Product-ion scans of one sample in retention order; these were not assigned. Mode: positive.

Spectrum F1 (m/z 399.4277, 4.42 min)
57.076	8
59.061	8
59.067	8
81.068	6
88.116	37
101.101	11
125.000	16
143.013	26
174.942	14
199.073	30
256.970	55
271.150	24
299.159	100
338.962	43
339.009	13
339.351	40

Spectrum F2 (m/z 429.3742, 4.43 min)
88.111	23
122.068	5
271.156	49
272.159	100
429.375	20

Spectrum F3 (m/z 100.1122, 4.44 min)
53.043	6
55.057	88
83.087	79
100.114	100

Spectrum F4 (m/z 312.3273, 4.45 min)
57.076	7
73.030	22
74.104	10
88.078	8
88.117	6
89.062	27
121.064	23
133.085	16
165.092	12
183.070	11
183.101	100
183.120	22
221.117	12
239.138	12
239.153	46
267.139	45
295.136	13
295.188	17
312.329	50

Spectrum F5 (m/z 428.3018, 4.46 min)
88.111	4
88.120	4
100.111	5
102.128	14
121.064	1
121.068	3
133.080	3
147.077	3
147.088	4
165.092	3
271.155	42
299.152	9
428.296	100

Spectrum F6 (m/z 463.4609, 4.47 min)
83.087	1
88.116	3
177.087	2
283.010	1
307.305	2
324.328	2
341.007	1
342.017	2
364.341	1
390.374	5
399.373	1
403.346	1
428.247	13
428.263	7
430.099	2
445.389	4
446.256	4
446.437	3
463.460	100

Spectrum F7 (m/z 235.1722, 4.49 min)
86.101	3
179.104	29
218.110	14
235.170	100

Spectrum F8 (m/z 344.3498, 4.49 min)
89.063	2
98.986	10
152.062	2
153.068	1
174.993	7
215.029	2
228.091	3
233.036	3
250.998	10
283.174	2
327.012	15
327.079	45
327.202	8
344.349	100

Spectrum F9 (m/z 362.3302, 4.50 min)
362.138	8
362.230	19
362.253	15
362.301	4
362.331	100

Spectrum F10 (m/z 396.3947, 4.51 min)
59.063	66
88.116	9
102.126	8
117.068	5
172.034	4
177.168	4
351.358	6
379.307	6
396.400	100

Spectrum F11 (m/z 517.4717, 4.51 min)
89.060	1
123.115	3
166.086	1
168.099	1
277.291	2
378.329	2
444.380	10
444.398	2
457.286	1
515.819	1
517.470	100

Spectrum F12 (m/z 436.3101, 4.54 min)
71.089	4
113.135	3
149.024	35
167.035	6
271.973	9
279.164	4
315.952	3
338.342	3
374.277	9
376.026	3
376.289	78
391.280	81
419.305	4
419.324	6
436.310	100

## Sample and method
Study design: Study of how chronic exercise training and an acute exercise session affect metabolic risk factors and adipose tissue in overweight adults. Adipose tissue was sampled before and one hour after a 1 h exercise session. Pooled plasma, lipid standards and experiment pools serve as controls.
Method: QTOF positive mode
Run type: pooled QC
Dataset: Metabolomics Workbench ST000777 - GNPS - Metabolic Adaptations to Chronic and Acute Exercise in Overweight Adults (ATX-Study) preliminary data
